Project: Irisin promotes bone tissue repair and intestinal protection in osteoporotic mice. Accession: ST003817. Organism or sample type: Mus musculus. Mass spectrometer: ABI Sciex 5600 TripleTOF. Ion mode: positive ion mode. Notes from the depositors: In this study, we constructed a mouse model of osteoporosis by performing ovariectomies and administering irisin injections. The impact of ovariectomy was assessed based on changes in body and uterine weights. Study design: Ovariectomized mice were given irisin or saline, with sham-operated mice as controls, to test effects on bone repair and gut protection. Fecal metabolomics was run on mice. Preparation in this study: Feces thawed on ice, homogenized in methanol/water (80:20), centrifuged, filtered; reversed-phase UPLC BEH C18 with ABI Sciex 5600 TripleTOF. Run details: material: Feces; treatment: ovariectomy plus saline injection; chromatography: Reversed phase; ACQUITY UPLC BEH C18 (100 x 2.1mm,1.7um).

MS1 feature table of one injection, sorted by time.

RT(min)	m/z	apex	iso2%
2.01	273.109	7.3e5	-
2.01	254.150	6.1e5	-
2.02	223.108	1.7e6	-
2.02	251.150	1.0e6	-
2.02	284.125	9.9e5	-
2.02	364.223	6.4e5	-
2.03	132.066	4.7e6	-
2.03	324.239	3.2e6	-
2.03	269.187	1.2e6	-
2.03	206.118	8.6e5	-
2.03	183.077	8.1e5	-
2.03	385.209	7.8e5	-
2.04	248.115	3.6e6	-
2.04	337.104	3.0e6	-
2.04	395.203	1.6e6	-
2.04	332.218	1.5e6	-
2.04	239.187	1.2e6	-
2.04	417.246	1.1e6	-
2.04	253.130	8.7e5	-
2.04	204.160	8.4e5	-
2.04	268.137	7.0e5	-
2.04	271.166	6.3e5	-
2.05	158.081	2.4e6	-
2.05	252.123	1.2e6	-
2.05	170.129	1.2e6	-
2.05	234.135	1.1e6	-
2.05	355.151	8.7e5	-
2.05	165.055	7.6e5	-
2.05	494.271	6.9e5	-
2.05	293.161	6.4e5	-
2.05	235.108	6.1e5	-
2.05	301.140	5.9e5	-
2.06	206.045	1.8e6	-
2.06	154.098	1.1e6	-
2.06	186.186	8.6e5	-
2.06	319.141	7.8e5	-
2.06	304.166	7.3e5	-
2.06	305.077	7.0e5	-
2.06	293.186	6.9e5	-
2.06	387.188	6.4e5	-
2.08	237.124	1.7e6	-
2.08	270.193	1.6e6	-
2.08	155.070	7.1e5	-
2.09	140.071	2.9e6	-
2.09	175.123	1.1e6	-
2.09	281.100	8.8e5	-
2.09	350.172	8.1e5	-
2.09	312.203	7.9e5	-
2.09	173.081	6.0e5	-
2.10	485.359	4.1e6	-
2.10	186.076	3.9e6	-
2.10	390.178	1.6e6	-
2.10	186.113	1.3e6	-
2.10	239.103	1.1e6	-
2.10	360.177	1.0e6	-
2.11	247.129	6.1e6	-
2.11	429.224	3.7e6	-
2.11	208.061	3.2e6	-
2.11	290.172	1.6e6	-
2.11	221.092	1.2e6	-
2.11	326.208	1.0e6	-
2.11	151.123	8.0e5	-
2.11	264.102	7.2e5	-
2.11	276.156	6.8e5	-
2.11	320.182	6.8e5	-
2.12	258.170	3.0e6	-
2.12	274.202	2.3e6	-
2.12	239.176	1.6e6	-
2.12	216.087	1.5e6	-
2.12	311.161	1.3e6	-
2.12	244.082	9.3e5	-
2.12	291.156	8.4e5	-
2.12	464.261	7.1e5	-
2.12	283.166	6.3e5	-
2.12	253.144	5.9e5	-
2.13	221.170	5.1e6	-
2.13	180.102	2.6e6	-
2.13	190.098	2.1e6	-
2.13	247.144	1.5e6	-
2.13	139.087	1.2e6	-
2.13	238.155	8.6e5	-
2.13	304.187	7.6e5	-
2.13	226.071	6.3e5	-
2.15	237.160	6.0e6	-
2.15	346.223	4.0e6	-
2.15	417.199	3.3e6	-
2.15	399.213	1.9e6	-
2.15	368.265	1.6e6	-
2.15	493.282	1.0e6	-
2.15	401.204	9.4e5	-
2.15	270.134	9.0e5	-
2.15	201.076	8.9e5	-
2.15	298.177	6.8e5	-
2.15	233.129	6.8e5	-
2.16	168.066	4.7e6	-
2.16	235.658	4.5e6	-
2.16	206.093	2.5e6	-
2.16	162.103	1.5e6	-
2.16	165.139	7.7e5	-
2.17	254.103	5.1e6	-
2.17	316.685	2.1e6	-
2.17	255.134	1.7e6	-
2.17	174.103	1.5e6	-
2.17	105.070	1.2e6	-
2.17	210.634	1.1e6	-
2.17	134.605	1.0e6	-
2.17	349.140	1.0e6	-
2.17	195.161	9.4e5	-
2.17	192.069	8.8e5	-
2.17	259.145	7.7e5	-
2.17	307.680	7.2e5	-
2.17	134.045	6.8e5	-
2.17	166.050	6.8e5	-
2.17	121.521	6.6e5	-
2.17	394.136	6.3e5	-
2.18	253.119	3.3e6	-
2.18	261.131	3.0e6	-
2.18	345.131	2.9e6	-
2.18	130.526	2.8e6	-
2.18	142.034	2.6e6	-
2.18	336.156	2.1e6	-
2.18	182.034	1.7e6	-
2.18	329.171	1.5e6	-
2.18	280.130	1.3e6	-
2.18	385.161	1.0e6	-
2.18	357.670	9.7e5	-
2.18	247.013	7.7e5	-
2.18	150.020	7.6e5	-
2.18	358.216	7.6e5	-
2.18	218.103	7.5e5	-
2.18	511.292	7.2e5	-
2.18	714.331	7.1e5	-
2.18	151.039	7.0e5	-
2.18	200.001	6.4e5	-
2.18	277.105	6.1e5	-
2.18	190.046	6.0e5	-
2.19	239.149	5.7e6	-
2.19	235.186	2.1e6	-
2.19	142.086	1.2e6	-
2.19	256.176	1.2e6	-
2.19	191.107	7.9e5	-
2.19	284.207	7.6e5	-
2.19	139.531	6.7e5	-
2.20	218.139	4.9e6	-
2.20	277.190	1.1e6	-
2.20	336.229	8.4e5	-
2.20	289.155	8.1e5	-
2.20	275.161	7.0e5	-
2.20	275.111	6.6e5	-
2.20	314.172	6.2e5	-
2.22	296.161	3.5e6	-
2.22	256.851	3.3e6	-
2.22	183.113	3.0e6	-
2.22	167.118	2.4e6	-
2.22	360.202	2.3e6	-
2.22	345.166	1.7e6	-
2.22	265.197	1.6e6	-
2.22	279.207	1.5e6	-
2.22	346.115	1.5e6	-
2.22	308.171	1.3e6	-
2.22	326.038	8.8e5	-
2.22	291.134	6.6e5	-
2.22	384.773	6.5e5	-
2.22	245.114	5.8e5	-
2.23	146.060	5.0e6	-
2.23	312.145	4.4e6	-
2.23	146.118	4.3e6	-
2.23	458.226	2.4e6	-
2.23	294.134	2.1e6	-
2.23	255.098	1.8e6	-
2.23	248.140	1.5e6	-
2.23	370.114	1.4e6	-
2.23	148.097	1.3e6	-
2.23	351.229	7.2e5	-
2.23	177.139	6.4e5	-
2.24	206.045	4.2e6	-
2.24	386.229	2.2e6	-
2.24	467.251	1.8e6	-
2.24	284.150	1.1e6	-
2.24	281.186	1.0e6	-
2.24	331.223	1.0e6	-
2.25	175.087	3.0e6	-
2.25	373.161	2.7e6	-
2.25	267.134	2.3e6	-
2.25	115.076	2.1e6	-
2.25	159.092	1.6e6	-
2.25	187.108	1.5e6	-
2.25	305.171	1.4e6	-
2.25	342.145	1.1e6	-
2.25	130.065	7.9e5	-
2.25	294.101	7.2e5	-
2.26	139.123	3.0e6	-
2.26	118.065	2.3e6	-
2.26	281.150	2.2e6	-
2.26	237.124	2.0e6	-
2.26	337.140	1.6e6	-
2.26	122.097	1.5e6	-
2.26	347.190	1.3e6	-
2.26	340.151	1.2e6	-
2.26	197.092	1.1e6	-
